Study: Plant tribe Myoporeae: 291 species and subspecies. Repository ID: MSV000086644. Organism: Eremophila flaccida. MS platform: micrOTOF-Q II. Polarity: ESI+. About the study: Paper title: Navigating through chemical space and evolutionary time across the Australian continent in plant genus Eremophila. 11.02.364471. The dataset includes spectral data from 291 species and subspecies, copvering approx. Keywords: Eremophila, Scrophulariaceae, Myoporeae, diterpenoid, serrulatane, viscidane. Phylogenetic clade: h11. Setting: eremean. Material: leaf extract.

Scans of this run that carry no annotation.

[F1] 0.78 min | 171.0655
81.0398 <5>
95.0596 <47>
96.0684 <100>
97.0747 <20>
125.0708 <42>
126.0811 <7>

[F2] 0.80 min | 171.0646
81.0456 <6>
95.0613 <30>
96.0684 <100>
97.0727 <17>
98.0712 <3>
125.0696 <38>

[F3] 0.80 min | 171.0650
68.0510 <9>
81.0472 <4>
95.0595 <39>
96.0685 <100>
97.0759 <21>
125.0715 <44>

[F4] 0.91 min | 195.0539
77.0381 <52>
79.0543 <13>
81.0334 <10>
81.0701 <10>
91.0547 <58>
93.0698 <33>
94.0707 <4>
95.0505 <5>
103.0550 <25>
105.0472 <4>
105.0688 <9>
121.0651 <100>
122.0666 <12>
149.0583 <14>

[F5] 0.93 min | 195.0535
71.0104 <5>
77.0386 <36>
79.0530 <11>
81.0344 <6>
81.0696 <9>
91.0543 <50>
93.0698 <37>
103.0549 <23>
105.0443 <4>
105.0692 <5>
121.0640 <100>
122.0695 <7>
131.0492 <8>
149.0589 <23>

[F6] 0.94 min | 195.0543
77.0380 <41>
79.0536 <8>
81.0341 <9>
81.0693 <16>
91.0547 <43>
93.0697 <39>
95.0494 <5>
103.0540 <25>
105.0420 <4>
121.0648 <100>
122.0659 <11>
123.0773 <3>
131.0470 <10>
149.0607 <23>

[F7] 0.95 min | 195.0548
77.0384 <37>
79.0547 <11>
81.0328 <9>
81.0705 <10>
91.0555 <41>
93.0702 <37>
95.0470 <9>
103.0542 <20>
105.0465 <6>
105.0690 <8>
121.0644 <100>
122.0703 <4>
131.0507 <6>
149.0597 <22>

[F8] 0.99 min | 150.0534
65.0374 <4>
77.0378 <100>
78.0447 <13>
79.0546 <14>
91.0545 <56>
92.0558 <5>
93.0713 <9>
95.0494 <5>
103.0543 <16>
105.0462 <3>
121.0667 <8>
122.0698 <5>

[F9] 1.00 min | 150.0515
65.0403 <5>
77.0379 <100>
78.0424 <11>
79.0524 <10>
81.0344 <8>
81.0693 <8>
91.0546 <65>
92.0588 <5>
93.0699 <15>
95.0495 <8>
103.0561 <15>
104.0574 <6>
105.0425 <7>
121.0639 <22>

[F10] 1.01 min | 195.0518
77.0384 <37>
79.0527 <9>
81.0331 <7>
81.0687 <13>
91.0543 <51>
93.0694 <44>
95.0494 <6>
103.0555 <16>
105.0463 <6>
107.0494 <5>
121.0648 <100>
122.0671 <8>
131.0474 <4>
149.0592 <22>

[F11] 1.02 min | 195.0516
77.0378 <31>
78.0431 <4>
79.0520 <10>
81.0680 <16>
91.0555 <38>
93.0699 <38>
95.0494 <6>
103.0545 <28>
105.0717 <5>
107.0491 <5>
121.0648 <100>
122.0673 <10>
149.0602 <20>
159.0389 <5>

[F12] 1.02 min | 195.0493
77.0382 <37>
78.0433 <4>
79.0534 <10>
81.0325 <9>
81.0701 <11>
91.0540 <60>
93.0703 <39>
103.0537 <34>
105.0453 <11>
109.0655 <4>
121.0649 <100>
122.0700 <8>
131.0481 <5>
149.0609 <21>

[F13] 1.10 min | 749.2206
149.0596 <10>
163.0620 <3>
167.0744 <5>
177.0562 <9>
195.0652 <100>
196.0677 <13>
197.0788 <2>
213.0758 <81>
214.0817 <9>
215.0862 <2>
357.1251 <4>
375.1316 <2>

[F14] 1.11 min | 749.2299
149.0602 <10>
163.0609 <3>
167.0728 <6>
177.0539 <8>
195.0656 <100>
196.0687 <10>
197.0713 <2>
213.0757 <78>
214.0782 <10>
339.1096 <2>
357.1220 <4>
375.1311 <2>

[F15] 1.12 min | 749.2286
149.0603 <7>
163.0641 <2>
167.0729 <5>
177.0523 <11>
195.0652 <100>
196.0683 <11>
213.0760 <77>
214.0784 <8>
325.1121 <2>
339.1089 <3>
357.1201 <3>

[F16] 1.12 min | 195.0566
77.0396 <37>
79.0563 <8>
81.0317 <7>
81.0705 <10>
91.0543 <39>
92.0556 <4>
93.0701 <45>
103.0542 <23>
105.0682 <6>
121.0658 <100>
122.0694 <7>
131.0517 <4>
149.0582 <29>
150.0638 <4>

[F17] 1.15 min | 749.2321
149.0601 <9>
163.0601 <3>
167.0714 <7>
177.0544 <9>
195.0655 <100>
196.0695 <12>
213.0762 <86>
214.0801 <10>
325.1103 <2>
357.1158 <3>

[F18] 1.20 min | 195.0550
77.0382 <42>
78.0467 <5>
79.0549 <10>
81.0352 <8>
81.0695 <13>
91.0548 <51>
92.0586 <5>
93.0704 <39>
103.0555 <28>
107.0505 <4>
121.0647 <100>
122.0689 <7>
131.0513 <4>
149.0613 <18>

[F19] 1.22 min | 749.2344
149.0591 <9>
163.0603 <2>
167.0702 <6>
177.0545 <11>
195.0654 <100>
196.0686 <11>
213.0761 <83>
214.0793 <8>
339.1100 <3>
357.1206 <4>
375.1327 <3>

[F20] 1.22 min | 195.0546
77.0380 <37>
78.0421 <6>
79.0547 <10>
81.0321 <7>
81.0710 <7>
91.0547 <42>
93.0699 <32>
103.0534 <22>
105.0442 <6>
105.0689 <5>
107.0536 <5>
121.0646 <100>
122.0690 <8>
149.0587 <20>

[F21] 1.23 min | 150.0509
77.0382 <100>
78.0456 <10>
79.0539 <12>
81.0319 <7>
81.0682 <7>
91.0546 <79>
93.0696 <18>
95.0508 <10>
103.0551 <11>
105.0466 <7>
121.0651 <25>

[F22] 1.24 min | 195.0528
77.0376 <46>
78.0414 <5>
79.0540 <10>
81.0353 <6>
81.0703 <11>
91.0550 <48>
93.0699 <47>
95.0500 <9>
103.0551 <26>
105.0456 <5>
121.0648 <100>
122.0701 <7>
131.0484 <6>
149.0603 <22>

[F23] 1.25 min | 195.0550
77.0378 <42>
79.0529 <9>
81.0325 <6>
81.0693 <9>
91.0548 <48>
92.0587 <7>
93.0700 <35>
95.0473 <5>
103.0540 <17>
105.0716 <5>
121.0644 <100>
122.0679 <6>
131.0502 <8>
149.0599 <26>

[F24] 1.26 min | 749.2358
149.0605 <7>
163.0623 <3>
167.0728 <5>
177.0548 <9>
195.0654 <100>
196.0689 <11>
213.0759 <83>
214.0803 <7>
357.1179 <3>
375.1303 <2>

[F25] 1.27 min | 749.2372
149.0604 <7>
163.0590 <3>
167.0699 <6>
177.0541 <12>
195.0656 <100>
196.0691 <10>
213.0764 <80>
214.0800 <7>
339.1096 <2>
357.1179 <3>
375.1301 <3>

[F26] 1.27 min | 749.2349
149.0600 <8>
163.0602 <3>
167.0706 <6>
177.0547 <9>
195.0652 <100>
196.0688 <11>
213.0759 <78>
214.0799 <7>
339.1078 <2>
357.1205 <3>
375.1294 <2>

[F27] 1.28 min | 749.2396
149.0597 <8>
163.0601 <3>
167.0706 <5>
177.0551 <10>
195.0658 <100>
196.0690 <11>
213.0760 <84>
214.0797 <9>
357.1176 <3>

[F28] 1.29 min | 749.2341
149.0597 <8>
163.0609 <2>
167.0704 <6>
177.0551 <10>
195.0655 <100>
196.0689 <10>
213.0759 <79>
214.0802 <7>
325.1130 <2>
357.1195 <4>
375.1289 <3>

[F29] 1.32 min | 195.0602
77.0389 <47>
78.0471 <4>
79.0528 <7>
81.0346 <10>
81.0693 <10>
91.0544 <47>
92.0567 <4>
93.0699 <46>
103.0537 <23>
105.0449 <6>
121.0643 <100>
122.0690 <10>
131.0500 <7>
149.0601 <22>

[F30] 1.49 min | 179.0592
77.0381 <30>
79.0540 <66>
81.0679 <24>
103.0551 <17>
105.0710 <100>
106.0761 <9>
110.0343 <11>
118.0426 <13>
119.0482 <23>
125.0234 <10>
133.0654 <33>
146.0324 <10>
161.0594 <40>
163.0399 <11>

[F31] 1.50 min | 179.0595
77.0368 <45>
79.0533 <63>
81.0685 <20>
91.0529 <20>
103.0541 <26>
105.0705 <100>
106.0738 <17>
115.0552 <19>
118.0403 <24>
133.0634 <45>
135.0770 <19>
138.0318 <16>
146.0368 <14>
161.0620 <44>

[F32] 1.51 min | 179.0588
77.0373 <28>
79.0535 <87>
81.0706 <20>
91.0552 <19>
103.0550 <28>
105.0703 <100>
106.0722 <9>
118.0407 <29>
119.0493 <21>
125.0203 <9>
133.0663 <41>
135.0778 <16>
146.0328 <15>
161.0600 <52>

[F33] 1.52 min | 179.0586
77.0395 <30>
79.0544 <43>
81.0710 <13>
90.0496 <9>
91.0545 <13>
103.0535 <20>
105.0698 <100>
115.0519 <17>
125.0208 <9>
131.0543 <15>
133.0663 <33>
135.0795 <16>
146.0340 <17>
161.0594 <32>

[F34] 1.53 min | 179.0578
77.0403 <18>
79.0539 <52>
81.0698 <21>
91.0537 <22>
103.0539 <22>
105.0701 <100>
110.0363 <8>
115.0528 <15>
118.0418 <9>
119.0483 <13>
125.0214 <19>
133.0640 <26>
135.0780 <8>
161.0630 <25>

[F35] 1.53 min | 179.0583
77.0366 <34>
79.0537 <45>
81.0690 <12>
90.0490 <12>
91.0552 <13>
103.0566 <25>
105.0698 <100>
106.0758 <9>
118.0417 <11>
125.0225 <10>
133.0634 <31>
135.0790 <9>
146.0393 <13>
161.0614 <20>

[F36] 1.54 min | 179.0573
77.0388 <17>
79.0544 <40>
81.0674 <17>
90.0435 <12>
91.0542 <17>
103.0568 <26>
105.0340 <11>
105.0699 <100>
118.0388 <16>
119.0478 <12>
133.0651 <29>
146.0327 <13>
161.0591 <34>
163.0392 <13>

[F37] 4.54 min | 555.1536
86.0282 <5>
95.0990 <5>
163.0387 <100>
164.0466 <6>
167.0889 <6>
177.0506 <7>
181.0491 <21>
195.0672 <50>
213.0786 <25>
325.0861 <7>
375.1041 <5>

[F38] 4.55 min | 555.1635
85.0282 <4>
149.0545 <8>
163.0387 <100>
164.0453 <14>
167.0945 <4>
177.0546 <9>
181.0494 <20>
195.0662 <51>
196.0672 <5>
213.0793 <21>
325.0914 <8>
326.1020 <4>
375.1084 <6>

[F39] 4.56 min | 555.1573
149.0583 <6>
163.0395 <100>
164.0406 <12>
177.0554 <17>
179.0615 <5>
181.0508 <22>
182.0502 <4>
195.0659 <34>
196.0691 <9>
213.0745 <35>
213.1409 <4>
307.0908 <4>
357.0908 <7>
375.1071 <5>

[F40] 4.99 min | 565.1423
379.0808 <36>
397.0888 <30>
409.0935 <50>
427.1003 <100>
428.1089 <25>
445.1125 <30>
457.1089 <28>
469.1082 <36>
481.1168 <32>
493.1116 <25>
499.1183 <33>
511.1245 <54>
529.1307 <79>
547.1387 <28>

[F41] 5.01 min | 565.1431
379.0788 <46>
391.0734 <29>
397.0899 <32>
409.0931 <88>
427.1008 <100>
445.1139 <44>
457.1079 <34>
469.1095 <28>
481.1135 <35>
499.1325 <40>
511.1219 <63>
512.1259 <29>
529.1302 <80>
547.1489 <57>

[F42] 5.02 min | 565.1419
379.0845 <37>
409.0907 <64>
427.1010 <100>
428.1085 <29>
445.1053 <44>
457.1123 <23>
469.1102 <34>
475.1120 <25>
481.1155 <43>
493.1158 <27>
499.1198 <35>
511.1237 <74>
529.1338 <66>
547.1473 <39>

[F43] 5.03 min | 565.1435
325.0703 <27>
379.0808 <34>
397.0874 <39>
409.0950 <90>
427.0986 <100>
428.1039 <35>
445.1128 <32>
457.1095 <26>
469.1055 <26>
499.1272 <36>
511.1284 <77>
512.1231 <29>
529.1376 <60>
547.1484 <35>

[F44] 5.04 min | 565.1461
379.0794 <23>
409.0909 <63>
411.0961 <18>
427.1010 <100>
428.1041 <25>
445.1205 <21>
457.1202 <23>
469.1120 <18>
481.1063 <31>
499.1175 <31>
511.1257 <64>
529.1358 <44>
530.1316 <19>
547.1591 <42>

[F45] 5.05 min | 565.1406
379.0818 <19>
391.0825 <19>
409.0915 <54>
410.0914 <25>
427.1021 <100>
428.1063 <31>
445.1110 <35>
457.1065 <25>
481.1179 <22>
499.1194 <26>
511.1172 <56>
512.1193 <19>
529.1317 <45>
547.1464 <33>

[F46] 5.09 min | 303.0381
68.9967 <31>
91.0548 <100>
103.0507 <9>
119.0503 <44>
131.0513 <17>
147.0424 <42>
169.0100 <23>
182.9940 <49>
187.0388 <42>
201.0003 <19>
215.0344 <65>
216.0350 <15>
233.0432 <22>
257.0373 <17>

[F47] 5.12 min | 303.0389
68.9960 <32>
91.0546 <100>
119.0496 <49>
147.0444 <42>
159.0467 <16>
169.0192 <20>
182.9918 <54>
187.0389 <42>
201.0025 <23>
215.0332 <74>
216.0403 <14>
233.0430 <20>
241.0517 <12>
257.0434 <13>

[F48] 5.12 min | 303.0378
68.9977 <24>
91.0557 <100>
103.0544 <14>
119.0493 <42>
147.0443 <31>
159.0402 <18>
161.0557 <13>
169.0115 <20>
182.9926 <49>
187.0380 <33>
189.0577 <12>
201.0031 <18>
215.0327 <77>
233.0428 <19>

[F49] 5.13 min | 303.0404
68.9973 <47>
91.0546 <100>
115.0021 <12>
119.0495 <50>
147.0427 <43>
159.0424 <10>
161.0733 <10>
169.0089 <15>
182.9949 <63>
187.0385 <46>
201.0015 <18>
215.0355 <86>
233.0444 <22>
257.0460 <14>

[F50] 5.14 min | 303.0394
68.9956 <28>
91.0544 <100>
115.0039 <14>
119.0500 <45>
147.0415 <32>
159.0420 <16>
169.0147 <13>
171.0454 <13>
182.9937 <46>
187.0403 <29>
189.0511 <13>
200.9994 <24>
215.0349 <73>
233.0462 <19>

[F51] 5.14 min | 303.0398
68.9965 <47>
91.0547 <100>
119.0475 <65>
131.0473 <17>
147.0425 <35>
159.0461 <17>
169.0136 <23>
182.9939 <49>
187.0400 <35>
201.0027 <32>
215.0357 <75>
216.0387 <17>
233.0435 <27>
257.0451 <14>

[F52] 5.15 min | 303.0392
68.9989 <27>
91.0546 <100>
119.0485 <50>
143.0489 <17>
147.0437 <54>
159.0440 <18>
169.0162 <22>
182.9930 <70>
187.0363 <39>
189.0573 <16>
201.0033 <31>
215.0339 <94>
233.0458 <26>
257.0414 <18>

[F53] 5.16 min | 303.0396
68.9975 <30>
91.0543 <96>
119.0481 <47>
147.0429 <36>
159.0437 <16>
169.0115 <12>
182.9910 <71>
187.0436 <33>
189.0517 <15>
201.0033 <31>
215.0318 <100>
216.0408 <13>
233.0472 <28>
257.0467 <24>

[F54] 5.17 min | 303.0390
68.9971 <36>
91.0543 <100>
119.0487 <49>
147.0437 <49>
159.0447 <26>
169.0155 <15>
182.9933 <61>
187.0390 <55>
189.0556 <17>
201.0036 <29>
215.0345 <96>
216.0337 <15>
233.0428 <20>
257.0477 <16>

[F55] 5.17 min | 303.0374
68.9973 <52>
91.0550 <83>
103.0530 <15>
119.0499 <46>
147.0434 <29>
159.0462 <12>
169.0141 <12>
182.9920 <76>
187.0369 <42>
189.0532 <11>
201.0049 <30>
215.0341 <100>
233.0453 <20>
257.0454 <15>

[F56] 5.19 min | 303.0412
68.9965 <51>
91.0549 <100>
119.0490 <62>
131.0462 <12>
147.0438 <44>
159.0427 <20>
169.0113 <17>
182.9928 <78>
187.0403 <52>
201.0037 <45>
215.0337 <98>
216.0362 <17>
233.0442 <23>
257.0411 <21>

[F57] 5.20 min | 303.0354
68.9953 <30>
91.0537 <91>
119.0481 <53>
143.0521 <14>
147.0421 <39>
159.0455 <18>
161.0600 <13>
182.9909 <68>
187.0378 <32>
201.0035 <20>
215.0338 <100>
216.0374 <22>
233.0436 <20>
257.0441 <18>

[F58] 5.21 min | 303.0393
68.9962 <43>
91.0548 <100>
103.0538 <11>
119.0485 <40>
147.0455 <39>
161.0629 <12>
169.0136 <13>
182.9912 <56>
187.0389 <34>
201.0033 <22>
215.0335 <97>
216.0383 <12>
233.0441 <27>
257.0392 <20>

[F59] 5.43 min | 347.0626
91.0524 <100>
113.0226 <20>
123.0063 <11>
147.0423 <14>
165.0191 <24>
173.0553 <13>
181.0095 <11>
183.0306 <22>
191.0004 <26>
193.0162 <11>
209.0114 <28>
211.0285 <20>
227.0510 <14>
241.0449 <19>

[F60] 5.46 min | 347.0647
91.0554 <100>
113.0257 <19>
147.0397 <21>
151.0010 <14>
165.0186 <33>
166.9936 <17>
169.0106 <17>
181.0149 <18>
190.9962 <38>
193.0130 <23>
209.0091 <28>
211.0259 <18>
241.0504 <20>
269.0440 <16>

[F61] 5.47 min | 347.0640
91.0550 <100>
92.0568 <21>
113.0218 <25>
123.0088 <21>
141.0166 <16>
151.0101 <14>
165.0186 <47>
166.9967 <15>
181.0129 <17>
190.9983 <29>
209.0139 <30>
211.0239 <22>
227.0211 <18>
241.0466 <16>

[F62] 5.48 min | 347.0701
91.0539 <100>
113.0238 <23>
119.0482 <12>
123.0043 <13>
139.0013 <11>
151.0023 <13>
165.0170 <24>
169.0102 <20>
181.0092 <10>
190.9971 <60>
193.0150 <22>
209.0090 <36>
211.0179 <13>
213.0547 <10>

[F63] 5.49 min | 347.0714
91.0542 <100>
113.0224 <14>
123.0081 <9>
147.0430 <18>
151.0032 <10>
165.0202 <16>
183.0301 <11>
190.9977 <26>
191.9994 <7>
193.0132 <10>
209.0086 <18>
211.0195 <15>
213.0521 <8>
269.0539 <7>

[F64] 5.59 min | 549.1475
309.0777 <18>
333.0834 <18>
363.0876 <37>
375.0852 <25>
393.0986 <94>
394.0953 <23>
411.1111 <100>
412.1091 <28>
429.1170 <16>
465.1216 <34>
483.1267 <31>
495.1248 <48>
513.1377 <39>
531.1479 <20>

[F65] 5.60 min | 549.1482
309.0726 <18>
339.0839 <15>
363.0831 <42>
375.0812 <30>
393.0929 <95>
394.0975 <22>
411.1081 <100>
412.1106 <27>
441.1176 <18>
465.1126 <36>
483.1285 <26>
495.1344 <48>
496.1236 <18>
513.1359 <31>

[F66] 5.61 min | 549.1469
309.0765 <14>
339.0813 <16>
363.0827 <39>
375.0874 <26>
393.0961 <77>
394.0984 <24>
411.1056 <100>
412.1062 <27>
417.0970 <12>
465.1105 <19>
477.1268 <12>
483.1241 <22>
495.1278 <48>
513.1346 <27>

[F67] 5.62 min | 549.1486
309.0796 <15>
363.0856 <41>
375.0839 <21>
393.0957 <83>
394.0991 <27>
411.1056 <100>
412.1068 <28>
429.1191 <14>
465.1164 <26>
483.1324 <19>
495.1266 <46>
496.1385 <22>
513.1362 <23>
531.1513 <12>

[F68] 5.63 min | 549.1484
309.0736 <13>
339.0811 <13>
363.0840 <29>
375.0840 <26>
393.0946 <85>
394.0967 <20>
411.1079 <100>
412.1104 <24>
465.1173 <33>
483.1291 <23>
495.1301 <46>
496.1298 <14>
513.1396 <35>
531.1483 <17>

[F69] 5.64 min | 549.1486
309.0748 <22>
339.0837 <15>
363.0850 <32>
375.0874 <29>
393.0984 <93>
394.1006 <21>
411.1088 <100>
412.1105 <27>
465.1193 <21>
483.1392 <19>
495.1269 <50>
496.1358 <16>
513.1349 <35>
531.1505 <23>

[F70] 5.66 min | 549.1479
309.0783 <14>
363.0841 <27>
375.0839 <19>
393.0992 <74>
394.0988 <21>
411.1081 <100>
412.1116 <19>
417.0942 <11>
465.1161 <25>
466.1152 <11>
483.1252 <35>
495.1260 <48>
496.1297 <15>
513.1393 <26>

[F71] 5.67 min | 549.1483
309.0723 <15>
363.0855 <24>
375.0862 <21>
393.0953 <88>
394.0958 <17>
411.1052 <100>
412.1101 <30>
459.1239 <13>
465.1212 <26>
483.1326 <18>
495.1308 <41>
496.1297 <15>
513.1396 <28>
531.1499 <15>

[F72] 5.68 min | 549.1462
309.0745 <14>
363.0871 <27>
375.0866 <18>
393.0976 <69>
394.1007 <18>
411.1067 <100>
412.1128 <21>
465.1205 <20>
477.1125 <12>
483.1294 <15>
495.1269 <41>
496.1292 <14>
513.1354 <23>
531.1472 <14>

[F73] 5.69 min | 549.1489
309.0741 <18>
339.0874 <13>
363.0853 <30>
375.0866 <23>
393.0968 <72>
394.1036 <18>
411.1071 <100>
412.1097 <27>
465.1176 <24>
483.1244 <26>
495.1287 <53>
496.1288 <14>
513.1410 <29>
531.1505 <14>

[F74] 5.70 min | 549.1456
339.0839 <13>
363.0866 <31>
375.0861 <23>
393.0962 <91>
394.1003 <17>
411.1061 <100>
412.1067 <25>
465.1147 <25>
483.1290 <20>
495.1281 <49>
496.1282 <21>
513.1392 <30>
514.1404 <14>
531.1502 <14>

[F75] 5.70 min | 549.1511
309.0756 <18>
363.0838 <28>
375.0872 <21>
393.0950 <85>
394.1016 <19>
411.1078 <100>
412.1108 <27>
459.1207 <14>
465.1175 <30>
483.1259 <25>
495.1274 <55>
496.1353 <14>
513.1411 <28>
531.1473 <16>

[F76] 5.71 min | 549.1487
309.0750 <14>
363.0881 <29>
375.0881 <25>
393.0954 <87>
394.0987 <17>
411.1078 <100>
412.1085 <28>
441.1124 <14>
465.1167 <33>
483.1274 <20>
495.1292 <51>
496.1303 <20>
513.1351 <30>
531.1475 <18>

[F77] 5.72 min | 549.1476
309.0752 <17>
363.0876 <25>
375.0837 <23>
393.0960 <86>
394.0994 <22>
411.1061 <100>
412.1137 <24>
459.1233 <11>
465.1220 <21>
483.1298 <16>
495.1268 <48>
496.1372 <14>
513.1389 <24>
531.1491 <14>

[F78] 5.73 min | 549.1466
309.0719 <16>
363.0897 <32>
375.0840 <19>
393.0968 <79>
394.1019 <20>
411.1085 <100>
412.1092 <23>
465.1169 <32>
477.1163 <14>
483.1334 <19>
495.1272 <52>
496.1283 <14>
513.1367 <28>
531.1529 <15>

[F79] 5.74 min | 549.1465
309.0746 <18>
363.0836 <30>
375.0897 <23>
393.0965 <93>
394.1021 <23>
411.1086 <100>
412.1103 <27>
459.1133 <11>
465.1132 <27>
483.1260 <28>
495.1295 <42>
496.1316 <15>
513.1406 <30>
531.1475 <13>

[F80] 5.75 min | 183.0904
67.0530 <31>
78.0520 <6>
81.0698 <15>
93.0687 <5>
109.1009 <100>
119.1070 <6>
137.0957 <41>
138.0976 <7>

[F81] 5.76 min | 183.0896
67.0548 <38>
81.0694 <10>
93.0681 <4>
107.0846 <5>
109.1014 <100>
110.1064 <8>
119.0833 <12>
137.0949 <62>
165.0922 <5>

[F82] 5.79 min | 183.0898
67.0532 <26>
69.0694 <3>
79.0562 <4>
81.0709 <11>
91.0520 <3>
93.0700 <3>
108.1050 <3>
109.1006 <100>
110.1043 <7>
119.0815 <3>
137.0958 <44>
138.0995 <6>
166.1041 <2>

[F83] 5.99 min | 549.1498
363.0894 <90>
381.1001 <100>
393.0994 <60>
411.1090 <66>
423.1049 <43>
429.1165 <86>
435.1075 <64>
441.1150 <67>
453.1165 <89>
465.1160 <77>
477.1201 <62>
495.1252 <78>
513.1404 <89>
531.1486 <52>

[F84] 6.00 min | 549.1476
363.0877 <62>
381.0985 <100>
393.0958 <85>
411.1054 <81>
429.1177 <89>
435.1060 <64>
441.1204 <73>
453.1185 <91>
465.1204 <58>
477.1168 <65>
483.1268 <45>
495.1336 <76>
513.1425 <85>
531.1441 <56>

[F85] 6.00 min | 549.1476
363.0857 <72>
381.0956 <100>
393.0930 <67>
411.1078 <68>
429.1182 <67>
435.1089 <49>
441.1155 <67>
453.1197 <81>
465.1198 <42>
477.1207 <51>
483.1290 <40>
495.1285 <71>
513.1407 <80>
531.1498 <52>

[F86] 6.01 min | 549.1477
363.0840 <71>
381.0976 <96>
393.0966 <63>
411.1069 <69>
423.1061 <48>
429.1145 <90>
435.1093 <46>
441.1182 <78>
453.1174 <88>
465.1190 <46>
477.1206 <60>
495.1273 <65>
513.1368 <100>
531.1475 <54>

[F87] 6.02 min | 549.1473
363.0874 <61>
381.0945 <92>
393.0941 <67>
411.1054 <65>
429.1153 <79>
435.1100 <55>
441.1141 <74>
453.1183 <79>
465.1176 <45>
477.1202 <43>
483.1244 <45>
495.1261 <78>
513.1418 <100>
531.1492 <66>

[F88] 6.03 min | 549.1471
363.0854 <67>
381.0953 <100>
393.0953 <54>
411.1096 <56>
423.1085 <37>
429.1153 <83>
435.1082 <52>
441.1136 <74>
453.1161 <87>
465.1156 <48>
477.1157 <57>
495.1249 <55>
513.1370 <71>
531.1461 <60>

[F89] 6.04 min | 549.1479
363.0863 <71>
381.0993 <98>
393.0952 <62>
411.1105 <62>
429.1158 <97>
435.1042 <66>
441.1158 <90>
453.1197 <88>
465.1178 <42>
477.1151 <59>
483.1325 <39>
495.1298 <81>
513.1385 <100>
531.1465 <54>

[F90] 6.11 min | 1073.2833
163.0389 <49>
177.0544 <69>
181.0502 <30>
195.0659 <69>
196.0641 <13>
325.0947 <12>
339.1091 <42>
357.1032 <100>
358.1030 <17>
375.1076 <70>
376.1152 <13>
501.1403 <9>
519.1546 <9>
537.1544 <9>

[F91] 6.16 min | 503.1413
85.0249 <4>
147.0432 <8>
151.1095 <11>
163.0399 <100>
164.0452 <10>
177.0529 <3>
179.0713 <22>
181.0477 <5>
182.0953 <3>
191.1487 <4>
209.1543 <28>
210.1574 <8>
307.0804 <8>
341.1057 <5>
